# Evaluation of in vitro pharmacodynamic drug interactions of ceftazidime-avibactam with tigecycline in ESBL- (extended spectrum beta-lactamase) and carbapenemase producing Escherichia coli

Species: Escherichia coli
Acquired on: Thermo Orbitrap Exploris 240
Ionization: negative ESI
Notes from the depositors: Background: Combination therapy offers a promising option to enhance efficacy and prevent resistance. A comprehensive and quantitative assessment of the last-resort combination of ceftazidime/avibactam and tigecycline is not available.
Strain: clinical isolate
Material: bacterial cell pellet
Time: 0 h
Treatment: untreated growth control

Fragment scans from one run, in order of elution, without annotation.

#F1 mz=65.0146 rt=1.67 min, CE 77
```
65.0146|100;
64.0067|2
```

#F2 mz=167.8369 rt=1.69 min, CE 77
```
132.8681|100;
167.8376|12;
66.0098|4;
73.9622|4
```

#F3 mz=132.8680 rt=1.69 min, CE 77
```
132.8681|100;
65.0145|12;
106.0413|9;
41.0147|4;
79.9576|3;
62.0936|3
```

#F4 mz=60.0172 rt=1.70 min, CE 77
```
60.0173|100;
59.9855|1;
59.0141|1
```

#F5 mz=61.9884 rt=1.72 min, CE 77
```
61.9885|100;
45.9935|7
```

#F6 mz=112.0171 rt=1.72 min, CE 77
```
41.9986|100;
43.0020|32;
42.9957|13
```

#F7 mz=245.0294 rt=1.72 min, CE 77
```
111.0202|100;
153.0995|7;
199.4105|7
```

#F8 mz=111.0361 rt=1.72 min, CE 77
```
41.9986|100
```

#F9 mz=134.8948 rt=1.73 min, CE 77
```
134.8947|100;
99.9258|17;
79.9574|12;
92.0255|5
```

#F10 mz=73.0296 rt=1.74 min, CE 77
```
73.0296|100
```

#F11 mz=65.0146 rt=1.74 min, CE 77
```
65.0146|100;
53.9587|1
```

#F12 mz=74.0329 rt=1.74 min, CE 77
```
74.0330|100
```

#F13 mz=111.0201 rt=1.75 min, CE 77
```
41.9986|100;
111.0202|84
```

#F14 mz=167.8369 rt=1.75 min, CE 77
```
132.8681|100;
167.8373|13;
114.8671|4;
155.1944|4
```

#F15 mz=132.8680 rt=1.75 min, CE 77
```
132.8681|100;
65.0146|6;
106.0413|5
```

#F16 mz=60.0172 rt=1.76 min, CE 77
```
60.0173|100;
59.9854|1
```

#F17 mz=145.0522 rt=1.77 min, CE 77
```
118.0415|100;
99.0821|88;
46.1347|31;
128.7011|29
```

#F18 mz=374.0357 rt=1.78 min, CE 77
```
171.0123|100;
79.9574|30;
180.0342|7;
107.0507|4;
252.8099|4;
110.1187|4
```

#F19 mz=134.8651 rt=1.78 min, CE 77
```
134.8657|100;
99.9259|7;
95.9220|2;
81.9898|2
```

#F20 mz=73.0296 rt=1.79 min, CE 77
```
73.0296|100
```

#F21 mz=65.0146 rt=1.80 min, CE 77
```
65.0146|100;
64.0068|2;
63.9649|1
```

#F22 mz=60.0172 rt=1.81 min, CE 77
```
60.0173|100;
59.9854|1
```

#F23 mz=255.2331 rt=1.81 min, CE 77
```
255.2332|100;
79.9576|2
```

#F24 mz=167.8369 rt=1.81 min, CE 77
```
132.8681|100;
167.8378|12;
164.1721|4;
53.0142|3
```

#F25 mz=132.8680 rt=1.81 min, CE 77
```
132.8681|100;
65.0147|7;
106.0415|4;
121.0578|2;
44.0555|2;
51.0179|2
```

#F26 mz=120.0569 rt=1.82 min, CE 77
```
120.0565|100;
42.9235|16;
57.3406|16;
44.2332|15;
79.4593|14;
65.4261|13;
67.5259|13;
52.5630|13;
116.7190|13
```

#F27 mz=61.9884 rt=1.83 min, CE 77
```
61.9884|100;
45.9935|8
```

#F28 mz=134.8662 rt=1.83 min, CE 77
```
134.8655|100;
99.9259|3;
105.7501|2;
47.6120|2;
42.5804|2;
122.3323|1;
104.6986|1;
103.6054|1
```

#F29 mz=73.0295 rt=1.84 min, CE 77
```
73.0296|100
```

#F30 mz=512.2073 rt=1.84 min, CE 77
```
171.0123|100;
79.9574|24
```

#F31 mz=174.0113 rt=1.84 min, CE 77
```
174.0108|100;
81.9532|43;
136.8631|13;
108.0543|12
```

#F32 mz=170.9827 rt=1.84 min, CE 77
```
79.9575|100;
107.0504|24
```

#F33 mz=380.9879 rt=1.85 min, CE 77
```
171.0124|100;
79.9575|33;
107.0501|3;
64.0849|2
```

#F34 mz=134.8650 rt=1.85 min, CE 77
```
134.8657|100;
99.9261|8;
55.9489|2
```

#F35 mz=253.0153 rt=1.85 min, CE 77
```
171.0124|100;
79.9575|27;
209.1550|11;
165.8118|5
```

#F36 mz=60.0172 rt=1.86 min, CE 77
```
60.0173|100;
59.9855|1
```

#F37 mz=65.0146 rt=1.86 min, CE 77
```
65.0146|100;
64.0069|3
```

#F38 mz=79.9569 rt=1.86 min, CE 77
```
79.9577|100;
62.0786|52;
51.9768|50;
48.5650|50;
65.1059|50;
51.5897|47;
53.0503|45;
41.5690|44;
42.0518|42
```

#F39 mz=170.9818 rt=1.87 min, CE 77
```
79.9574|100;
107.0503|22
```

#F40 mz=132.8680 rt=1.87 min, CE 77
```
132.8681|100;
65.0145|2;
89.1345|1;
103.2439|1;
44.2261|1;
113.6041|1;
58.1678|1;
123.5858|1
```

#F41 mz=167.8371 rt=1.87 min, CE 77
```
132.8681|100;
167.8368|12;
40.8158|6;
56.1049|5;
97.0954|5;
53.7278|4
```

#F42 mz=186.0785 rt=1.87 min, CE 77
```
79.9576|100;
131.7383|68;
52.2364|66;
94.0706|64;
99.2452|64
```

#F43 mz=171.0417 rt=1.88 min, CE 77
```
79.9574|100;
107.0504|21
```

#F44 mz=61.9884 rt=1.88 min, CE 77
```
61.9884|100;
45.9935|6
```

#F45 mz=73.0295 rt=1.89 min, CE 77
```
73.0296|100
```

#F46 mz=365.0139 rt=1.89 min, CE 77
```
171.0123|100;
79.9574|22;
215.1865|2
```

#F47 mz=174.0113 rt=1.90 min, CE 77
```
174.0115|100;
136.8633|55;
81.9532|46;
86.9247|19
```

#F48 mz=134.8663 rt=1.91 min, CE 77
```
134.8656|100;
99.9261|3;
67.0362|1
```

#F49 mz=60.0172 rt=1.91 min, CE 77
```
60.0173|100;
59.9855|1
```

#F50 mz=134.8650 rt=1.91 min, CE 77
```
134.8656|100;
99.9260|3;
117.1011|1;
68.9203|1
```

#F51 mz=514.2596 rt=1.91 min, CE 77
```
171.0116|100;
79.9577|35;
86.3375|15;
182.5703|15
```

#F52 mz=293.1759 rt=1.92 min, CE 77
```
221.1549|100;
236.1057|67;
220.1470|51;
192.1160|8;
71.0141|5;
293.1793|5;
274.8807|5;
96.9604|4;
193.1598|2
```

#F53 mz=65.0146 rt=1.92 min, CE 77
```
65.0146|100;
64.0069|3;
63.9764|1
```

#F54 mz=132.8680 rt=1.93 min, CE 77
```
132.8681|100;
65.0145|4;
106.0411|2
```

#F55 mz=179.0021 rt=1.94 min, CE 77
```
80.9654|100;
179.0024|20;
66.4587|13;
155.9186|12
```

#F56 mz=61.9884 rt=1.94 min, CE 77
```
61.9885|100;
45.9936|6
```

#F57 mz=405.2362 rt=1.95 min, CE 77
```
61.9884|100;
184.8283|17;
54.1595|16;
75.6844|15;
174.1640|15
```

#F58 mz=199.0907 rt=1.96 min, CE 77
```
79.9575|100;
199.0914|9;
120.1232|5
```

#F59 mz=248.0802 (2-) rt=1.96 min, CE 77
```
184.0020|100;
248.0803|91;
79.9576|51;
176.9945|14;
184.5051|14;
461.0568|10;
335.4790|9;
54.8571|8;
131.5353|8;
135.2575|7;
101.3382|7
```

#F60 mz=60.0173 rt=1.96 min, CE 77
```
60.0173|100
```
